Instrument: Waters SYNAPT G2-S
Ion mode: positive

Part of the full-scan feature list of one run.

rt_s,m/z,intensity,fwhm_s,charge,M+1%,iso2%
505,400.031,1.4e3,16,-,-,-
505,374.230,1.2e3,16,-,-,-
509,294.154,6.9e3,16,-,-,-
509,212.128,5.5e3,21,-,-,-
509,190.026,4.4e3,12,-,-,-
509,228.098,4.2e3,12,-,-,-
509,648.058,3.9e3,17,-,-,-
509,296.112,3.1e3,16,-,-,-
509,421.183,3.1e3,21,-,-,-
509,210.112,2.5e3,16,-,-,-
509,165.975,1.7e3,41,-,-,-
509,525.043,1.6e3,17,-,-,-
514,496.338,6.9e3,35,1,26,-
514,370.153,5.2e3,16,-,-,-
514,402.125,5.2e3,21,-,-,-
514,553.234,4.5e3,21,-,-,-
514,158.081,4.1e3,26,-,-,-
514,205.068,3.9e3,29,-,-,-
514,482.200,3.4e3,25,-,-,-
514,123.055,3.2e3,21,-,-,-
514,505.773,3.0e3,30,2,64,-
514,344.032,2.9e3,33,-,-,-
514,217.118,2.8e3,30,-,-,-
514,520.337,2.8e3,38,-,-,-
514,444.245,2.6e3,17,-,-,-
514,492.221,2.6e3,16,-,-,-
514,469.045,2.2e3,33,-,-,-
514,524.369,2.2e3,30,-,-,-
514,758.568,2.1e3,54,-,-,-
514,554.252,1.9e3,35,-,-,-
514,349.139,1.6e3,43,-,-,-
517,635.156,7.5e3,30,-,-,-
517,797.415,6.9e3,21,-,-,-
517,636.161,6.3e3,26,-,-,-
517,292.117,5.5e3,25,-,-,-
517,483.221,5.2e3,21,-,-,-
517,835.374,4.9e3,14,-,-,-
517,819.398,3.9e3,17,-,-,-
517,579.252,3.6e3,22,-,-,-
517,551.316,3.4e3,22,-,-,-
517,308.091,3.0e3,51,-,-,-
517,445.084,2.5e3,26,-,-,-
517,497.233,1.4e3,72,-,-,-
522,371.133,7.9e3,22,-,-,-
522,291.069,7.3e3,17,-,-,-
522,624.291,7.2e3,17,-,-,-
522,282.154,5.1e3,17,-,-,-
522,184.073,3.5e3,26,-,-,-
522,359.264,3.2e3,21,-,-,-
522,173.092,3.2e3,17,-,-,-
522,340.222,3.1e3,17,-,-,-
522,243.094,3.1e3,25,-,-,-
522,412.158,2.8e3,25,-,-,-
522,468.184,2.3e3,22,-,-,-
526,430.301,6.3e3,17,-,-,-
526,162.076,6.3e3,25,-,-,-
526,342.138,5.8e3,17,-,-,-
526,140.069,5.3e3,26,-,-,-
526,739.332,5.2e3,17,-,-,-
526,534.296,4.6e3,21,-,-,-
526,196.096,3.7e3,38,-,-,-
526,126.055,2.6e3,33,-,-,-
526,824.384,2.4e3,26,-,-,-
531,130.050,7.7e3,30,-,-,-
531,465.188,7.5e3,21,-,-,-
531,383.228,4.8e3,33,-,-,-
531,518.318,4.8e3,17,-,-,-
531,240.232,4.5e3,54,-,-,-
531,192.123,3.6e3,56,-,-,-
531,213.123,3.3e3,52,-,-,-
531,227.113,3.0e3,12,-,-,-
531,246.096,2.8e3,25,-,-,-
531,310.176,2.4e3,26,-,-,-
531,268.263,2.1e3,54,-,-,-
531,194.118,1.9e3,47,-,-,-
535,687.200,2.0e3,33,-,-,-
538,100.021,7.0e3,16,-,-,-
538,201.117,5.6e3,25,-,-,-
538,370.100,5.5e3,21,-,-,-
538,185.061,2.3e3,17,-,-,-
538,125.017,2.1e3,17,-,-,-
543,117.055,7.9e3,17,-,-,-
543,282.066,7.4e3,17,-,-,-
543,560.321,6.9e3,14,-,-,-
543,451.133,3.4e3,17,-,-,-
543,290.033,3.3e3,17,-,-,-
543,255.091,3.2e3,51,-,-,-
543,141.012,2.8e3,17,-,-,-
543,233.150,1.3e3,21,-,-,-
547,731.396,4.0e3,21,3,108,-
547,355.069,3.3e3,35,-,-,-
547,492.258,2.8e3,17,-,-,-
547,169.133,1.9e3,25,-,-,-
547,226.180,1.6e3,25,-,-,-
547,348.070,1.6e3,30,-,-,-
547,341.017,1.5e3,21,-,-,-
547,334.337,1.0e3,30,-,-,-
552,246.934,6.8e3,14,-,-,-
552,208.169,4.8e3,43,-,-,-
552,207.023,3.2e3,21,-,-,-
552,429.088,1.4e3,21,-,-,-
552,326.378,1.1e3,30,-,-,-
556,195.994,6.1e3,17,-,-,-
556,526.955,5.8e3,16,-,-,-
556,222.046,3.4e3,17,-,-,-
556,112.052,1.7e3,25,-,-,-
556,457.199,1.7e3,26,-,-,-
556,108.011,1.3e3,30,-,-,-
561,381.251,4.0e3,30,-,-,-
561,548.150,4.0e3,16,-,-,-
561,781.150,2.9e3,17,-,-,-
561,779.147,2.8e3,38,-,-,-
561,160.901,2.3e3,54,-,-,-
561,409.181,1.8e3,21,-,-,-
561,361.365,1.6e3,37,-,-,-
561,409.279,1.6e3,21,-,-,-
561,321.130,1.4e3,30,-,-,-
561,527.244,1.0e3,26,-,-,-
564,844.528,1.8e3,30,-,-,-
564,365.156,1.8e3,21,-,-,-
564,730.519,1.2e3,30,-,-,-
568,280.009,3.4e3,25,-,-,-
568,796.527,1.2e3,21,-,-,-
568,453.208,1.1e3,16,-,-,-
573,310.018,5.4e3,21,-,-,-
573,267.111,1.5e3,38,-,-,-
573,224.821,1.5e3,30,-,-,-
577,137.046,7.1e3,21,-,-,-
577,846.600,6.7e3,30,-,-,-
577,807.669,4.4e3,30,-,-,-
577,786.562,3.2e3,26,-,-,-
577,609.717,3.0e3,22,-,-,-
577,222.823,2.9e3,33,-,-,-
582,441.790,6.8e3,22,-,-,-
582,250.912,5.4e3,22,-,-,-
582,351.068,3.6e3,17,-,-,-
582,160.881,1.6e3,26,-,-,-
585,628.823,7.4e3,22,-,-,-
585,708.691,7.3e3,26,-,-,-
585,844.605,6.4e3,26,-,-,-
585,764.659,6.3e3,26,-,-,-
585,722.724,5.5e3,26,-,-,-
585,192.907,5.2e3,22,-,-,-
585,664.682,5.0e3,26,-,-,-
585,626.746,5.0e3,17,-,-,-
585,528.769,4.3e3,26,-,-,-
585,595.733,4.1e3,14,-,-,-
585,724.725,3.8e3,17,-,-,-
585,430.793,3.7e3,26,-,-,-
585,666.681,3.6e3,26,-,-,-
585,802.595,3.6e3,26,-,-,-
585,650.648,3.5e3,30,-,-,-
585,777.649,3.2e3,17,-,-,-
585,706.616,2.5e3,30,-,-,-
585,612.713,2.3e3,21,-,-,-
590,512.738,7.6e3,26,-,-,-
590,372.751,6.1e3,37,-,-,-
590,568.704,5.9e3,30,-,-,-
590,648.651,5.7e3,33,-,-,-
590,332.816,4.8e3,30,-,-,-
590,552.673,4.7e3,33,-,-,-
590,470.727,4.6e3,33,-,-,-
590,704.618,4.2e3,33,-,-,-
590,606.641,3.8e3,37,-,-,-
590,788.560,3.7e3,26,-,-,-
590,608.638,3.5e3,33,-,-,-
590,688.586,3.2e3,25,-,-,-
590,750.626,2.8e3,21,-,-,-
590,690.583,2.6e3,37,-,-,-
590,744.554,2.1e3,37,-,-,-
590,570.703,2.1e3,30,-,-,-
590,416.761,2.0e3,26,-,-,-
594,508.664,7.5e3,17,-,-,-
594,359.991,6.5e3,21,-,-,-
594,646.577,2.8e3,37,-,-,-
594,826.500,1.6e3,37,-,-,-
598,347.084,6.7e3,21,-,-,-
598,320.074,4.9e3,12,-,-,-
598,781.145,1.4e3,26,-,-,-
603,118.086,7.8e3,17,-,-,-
603,272.977,7.7e3,17,-,-,-
603,333.086,4.7e3,14,-,-,-
603,241.154,4.5e3,33,-,-,-
603,322.035,4.4e3,21,-,-,-
603,284.079,4.0e3,29,-,-,-
603,350.085,2.6e3,16,-,-,-
603,192.123,2.2e3,26,-,-,-
603,321.131,1.5e3,29,-,-,-
603,361.366,1.1e3,37,-,-,-
603,483.219,1.0e3,21,-,-,-
606,754.781,3.2e3,17,2,103,-
606,365.156,1.5e3,38,-,-,-
606,497.235,1.4e3,33,-,-,-
606,713.278,1.3e3,17,-,-,-
606,439.193,1.2e3,17,-,-,-
606,453.209,1.0e3,21,-,-,-
606,346.311,8.2e2,17,-,-,-
611,534.294,1.7e3,21,-,-,-
615,230.097,3.3e3,33,-,-,-
615,186.106,2.7e3,43,-,-,-
615,527.245,2.3e3,43,-,-,-
615,842.361,1.7e3,30,-,-,-
615,735.804,1.6e3,17,2,87,-
615,341.018,1.5e3,51,-,-,-
620,124.087,6.8e3,35,-,-,-
620,304.198,6.7e3,21,-,-,-
620,216.123,5.6e3,21,-,-,-
620,213.123,5.3e3,54,-,-,-
620,170.093,5.2e3,33,-,-,-
620,234.097,4.9e3,16,-,-,-
620,266.123,4.0e3,17,-,-,-
620,691.278,3.7e3,16,-,-,-
620,149.011,2.6e3,16,-,-,-
620,178.107,2.2e3,26,-,-,-
620,290.062,2.2e3,42,-,-,-
620,409.181,1.5e3,50,-,-,-
620,230.248,1.3e3,25,-,-,-
624,572.194,7.8e3,17,-,-,-
624,203.139,7.3e3,25,-,-,-
624,697.263,7.0e3,16,-,-,-
624,244.075,5.2e3,17,-,-,-
624,538.206,2.8e3,25,-,-,-
624,184.091,2.1e3,35,-,-,-
624,848.437,2.1e3,30,-,-,-
624,687.201,1.9e3,68,-,-,-
624,280.096,1.9e3,63,-,-,-
624,122.072,1.6e3,35,-,-,-
624,248.149,1.4e3,33,-,-,-
624,188.092,1.3e3,25,-,-,-
627,170.081,6.3e3,17,-,-,-
627,274.186,5.2e3,30,-,-,-
627,233.059,4.6e3,17,-,-,-
627,162.022,4.5e3,17,-,-,-
627,238.071,3.9e3,17,-,-,-
627,817.337,2.7e3,30,-,-,-
627,836.466,2.0e3,26,-,-,-
627,839.353,9.6e2,35,-,-,-
632,825.038,5.1e3,17,-,-,-
632,824.836,5.0e3,17,-,-,-
632,268.051,4.6e3,38,-,-,-
632,824.638,4.4e3,26,-,-,-
632,825.237,4.2e3,26,-,-,-
632,356.085,3.9e3,25,-,-,-
632,329.075,3.8e3,17,-,-,-
632,832.431,2.4e3,26,-,-,-
632,384.001,2.1e3,21,-,-,-
632,157.061,1.7e3,17,-,-,-
632,307.043,1.7e3,50,-,-,-
632,429.087,1.4e3,51,-,-,-
636,356.146,5.8e3,17,-,-,-
636,238.118,3.0e3,35,-,-,-
641,245.113,5.5e3,26,-,-,-
641,691.332,2.4e3,22,-,-,-
641,429.243,2.0e3,21,-,-,-
641,502.203,1.7e3,22,-,-,-
641,276.118,1.5e3,21,-,-,-
645,832.238,7.3e3,59,1,73,61
645,684.200,6.6e3,80,-,-,-
645,685.201,4.9e3,59,-,-,-
645,686.199,3.6e3,77,-,-,-
645,208.169,3.2e3,77,-,-,-
650,376.196,6.6e3,30,-,-,-
650,824.434,4.8e3,26,-,-,-
653,116.071,7.9e3,17,-,-,-
653,286.139,2.2e3,16,-,-,-
657,102.055,7.7e3,12,-,-,-
657,256.081,7.5e3,17,-,-,-
657,238.071,6.4e3,12,-,-,-
657,367.197,4.6e3,17,-,-,-
657,240.232,3.8e3,56,-,-,-
657,261.109,3.2e3,30,-,-,-
657,190.097,2.6e3,30,-,-,-
657,333.085,2.0e3,25,-,-,-
662,310.176,6.8e3,26,-,-,-
662,321.057,4.2e3,26,-,-,-
662,630.323,3.1e3,26,-,-,-
662,834.426,3.0e3,21,-,-,-
662,835.230,2.3e3,38,-,-,-
662,355.069,2.3e3,73,-,-,-
662,612.180,1.5e3,77,-,-,-
666,332.095,4.5e3,17,-,-,-
666,838.380,2.8e3,25,-,-,-
666,300.202,1.9e3,60,-,-,-
674,774.345,6.0e3,12,1,56,-
674,178.059,4.1e3,30,-,-,-
674,756.369,3.9e3,17,-,-,-
674,365.276,1.8e3,30,-,-,-
679,408.146,6.2e3,30,-,-,-
683,200.040,7.0e3,44,-,-,-
683,751.897,5.7e3,16,-,-,-
683,332.894,3.9e3,25,-,-,-
683,340.159,3.4e3,21,-,-,-
687,314.902,7.9e3,21,-,-,-
687,763.348,1.9e3,35,-,-,-
695,217.104,2.0e3,33,-,-,-
700,750.307,2.0e3,17,-,-,-
704,110.071,5.4e3,25,-,-,-
704,177.123,4.9e3,17,-,-,-
704,246.079,3.6e3,46,-,-,-
704,156.077,2.9e3,64,-,-,-
704,826.379,2.2e3,30,-,-,-
709,760.218,5.0e3,137,1,55,-
709,831.382,2.4e3,35,-,-,-
713,273.108,7.3e3,39,-,-,-
713,471.182,4.3e3,26,-,-,-
713,809.376,3.2e3,51,-,-,-
713,816.402,2.4e3,30,-,-,-
713,102.091,2.0e3,39,-,-,-
717,292.102,7.4e3,21,-,-,-
717,216.086,5.0e3,30,-,-,-
717,168.066,4.3e3,25,-,-,-
717,849.409,2.0e3,21,-,-,-
722,208.060,7.7e3,18,-,-,-
722,226.071,6.9e3,30,-,-,-
722,274.092,6.5e3,30,-,-,-
722,291.118,5.4e3,25,-,-,-
722,796.391,3.6e3,26,-,-,-
722,832.394,2.7e3,35,-,-,-
722,793.376,2.4e3,25,-,-,-
722,784.374,2.4e3,43,-,-,-
722,815.399,2.1e3,26,-,-,-
726,120.966,7.5e3,26,-,-,-
726,740.355,6.3e3,23,-,-,-
726,686.199,5.1e3,90,1,46,-
726,158.951,5.1e3,26,-,-,-
726,258.110,2.1e3,64,-,-,-
731,240.232,4.0e3,73,-,-,-
731,261.144,4.0e3,55,-,-,-
731,794.378,3.2e3,43,-,-,-
734,833.401,5.2e3,26,-,-,-
734,840.393,5.0e3,44,-,-,-
734,817.398,4.7e3,21,-,-,-
734,685.200,4.6e3,112,-,-,-
734,314.963,4.4e3,17,-,-,-
734,208.169,2.6e3,108,-,-,-
734,804.382,2.2e3,56,-,-,-
734,268.263,1.7e3,51,-,-,-
739,374.214,4.6e3,21,-,-,-
739,116.071,4.1e3,73,-,-,-
739,805.381,4.0e3,47,-,-,-
739,816.386,4.0e3,30,-,-,-
739,333.086,3.3e3,39,-,-,-
743,272.171,3.8e3,25,-,-,-
743,504.278,2.6e3,26,-,-,-
747,832.238,6.5e3,85,-,-,-
747,397.254,4.5e3,26,-,-,-
747,129.102,3.9e3,30,-,-,-
747,838.417,2.8e3,39,-,-,-
752,186.106,3.4e3,43,-,-,-
752,359.203,3.2e3,25,-,-,-
752,839.154,3.2e3,25,-,-,-
756,246.181,5.7e3,18,-,-,-
764,610.182,3.2e3,209,-,-,-
764,601.332,3.1e3,47,-,-,-
764,833.222,2.9e3,30,-,-,-
764,827.151,2.2e3,30,-,-,-
769,848.433,6.5e3,25,-,-,-
769,827.054,4.6e3,39,-,-,-
769,778.370,4.0e3,26,-,-,-
769,835.237,3.7e3,90,-,-,-
769,761.211,3.7e3,21,-,-,-
769,832.409,2.6e3,30,-,-,-
769,830.583,1.7e3,21,-,-,-
773,827.015,5.0e3,25,-,-,-
773,829.442,3.1e3,16,-,-,-
773,843.426,3.1e3,39,-,-,-
773,800.015,2.1e3,30,-,-,-
773,826.059,2.1e3,42,-,-,-
773,765.366,1.9e3,56,-,-,-
782,162.956,7.2e3,17,-,-,-
782,812.557,5.9e3,30,-,-,-
785,812.722,5.1e3,34,-,-,-
785,809.732,3.7e3,30,-,-,-
785,847.433,2.7e3,47,-,-,-
790,832.252,3.6e3,34,-,-,-
790,826.106,2.8e3,35,-,-,-
790,825.363,2.7e3,30,-,-,-
790,831.404,2.5e3,30,-,-,-
794,263.160,4.1e3,25,-,-,-
794,834.404,3.0e3,25,-,-,-
799,828.899,3.0e3,35,-,-,-
799,841.061,2.9e3,51,-,-,-
799,845.804,2.5e3,42,-,-,-
803,842.928,3.4e3,25,-,-,-
803,813.768,3.1e3,17,-,-,-
812,128.071,5.2e3,25,-,-,-
812,834.236,5.1e3,34,-,-,-
812,767.377,3.5e3,16,-,-,-
815,832.237,5.6e3,44,-,-,-
815,843.411,4.7e3,51,-,-,-
815,798.174,3.3e3,39,-,-,-
820,842.652,4.9e3,51,2,99,-
820,844.091,4.3e3,90,-,-,-
824,803.381,6.1e3,34,-,-,-
824,832.641,5.7e3,30,-,-,-
824,807.246,5.6e3,34,-,-,-
824,807.335,5.0e3,44,-,-,-
824,766.631,4.8e3,34,2,128,-
824,843.448,4.7e3,39,-,-,-
824,801.996,4.0e3,35,-,-,-
